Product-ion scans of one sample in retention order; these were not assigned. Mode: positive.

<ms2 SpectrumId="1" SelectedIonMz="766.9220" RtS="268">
<m_z>344.181 345.186 409.209 480.279 508.276 509.278 583.324 584.318 607.340 608.342</m_z>
<ab>1.00 0.34 0.47 0.18 0.98 0.27 0.57 0.22 0.60 0.21</ab>
</ms2>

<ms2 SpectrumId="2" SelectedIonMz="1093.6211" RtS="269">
<m_z>344.183 345.183 346.184 472.240 583.320 584.340 790.210 926.500 927.495 1025.582</m_z>
<ab>1.00 0.26 0.09 0.13 0.06 0.05 0.06 0.33 0.16 0.07</ab>
</ms2>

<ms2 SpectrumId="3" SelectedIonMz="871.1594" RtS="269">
<m_z>227.104 245.115 342.180 344.182 345.188 472.242 583.324 636.337 653.360 654.364</m_z>
<ab>0.09 0.08 0.06 1.00 0.31 0.10 0.18 0.05 0.34 0.15</ab>
</ms2>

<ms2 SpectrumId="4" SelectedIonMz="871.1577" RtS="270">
<m_z>227.101 245.115 344.181 345.184 453.235 455.261 472.232 583.318 653.364 654.353</m_z>
<ab>0.12 0.11 1.00 0.12 0.08 0.08 0.09 0.32 0.34 0.10</ab>
</ms2>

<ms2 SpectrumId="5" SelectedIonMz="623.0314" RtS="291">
<m_z>351.961 393.971 415.975 455.989 475.994 477.989 540.007 541.009 558.017 623.031</m_z>
<ab>0.09 0.21 0.14 0.20 0.23 0.43 1.00 0.14 0.30 0.97</ab>
</ms2>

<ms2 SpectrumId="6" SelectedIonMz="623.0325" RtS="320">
<m_z>331.953 393.970 413.978 415.973 455.987 475.995 477.990 540.006 558.016 623.031</m_z>
<ab>0.10 0.23 0.13 0.11 0.21 0.23 0.42 1.00 0.33 0.91</ab>
</ms2>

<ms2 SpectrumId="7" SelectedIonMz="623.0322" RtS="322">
<m_z>331.955 393.972 415.973 455.990 475.992 477.988 540.006 541.007 558.014 623.033</m_z>
<ab>0.13 0.14 0.16 0.16 0.19 0.35 1.00 0.14 0.33 0.96</ab>
</ms2>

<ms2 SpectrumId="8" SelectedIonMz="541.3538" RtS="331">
<m_z>132.102 319.243 337.255 338.259 468.347 469.350 470.354 486.360 487.367 504.369</m_z>
<ab>0.15 0.08 0.34 0.07 1.00 0.39 0.06 0.33 0.08 0.08</ab>
</ms2>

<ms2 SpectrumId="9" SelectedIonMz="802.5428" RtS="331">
<m_z>337.255 468.348 469.349 486.362 487.353 504.369 505.369 522.374 523.385 560.321</m_z>
<ab>0.21 1.00 0.26 0.56 0.32 0.32 0.15 0.52 0.28 0.24</ab>
</ms2>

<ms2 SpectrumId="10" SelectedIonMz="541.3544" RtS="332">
<m_z>132.103 319.247 337.254 338.259 468.346 469.349 470.349 486.357 487.368 504.367</m_z>
<ab>0.17 0.08 0.30 0.10 1.00 0.36 0.10 0.26 0.08 0.10</ab>
</ms2>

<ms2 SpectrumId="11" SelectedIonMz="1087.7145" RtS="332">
<m_z>566.341 567.348 576.302 1087.713</m_z>
<ab>1.00 0.31 0.04 0.30</ab>
</ms2>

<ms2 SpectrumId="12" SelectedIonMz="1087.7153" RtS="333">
<m_z>159.088 205.112 337.268 486.353 544.360 566.343 567.348 568.346 584.328 1087.716</m_z>
<ab>0.04 0.05 0.03 0.04 0.04 1.00 0.30 0.10 0.03 0.23</ab>
</ms2>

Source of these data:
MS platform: maXis
Sample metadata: treatment: Leucochoic acid; time: 0 h; setting: bioreactor
Dataset: Bile Acid Bioreactor Samples
MassIVE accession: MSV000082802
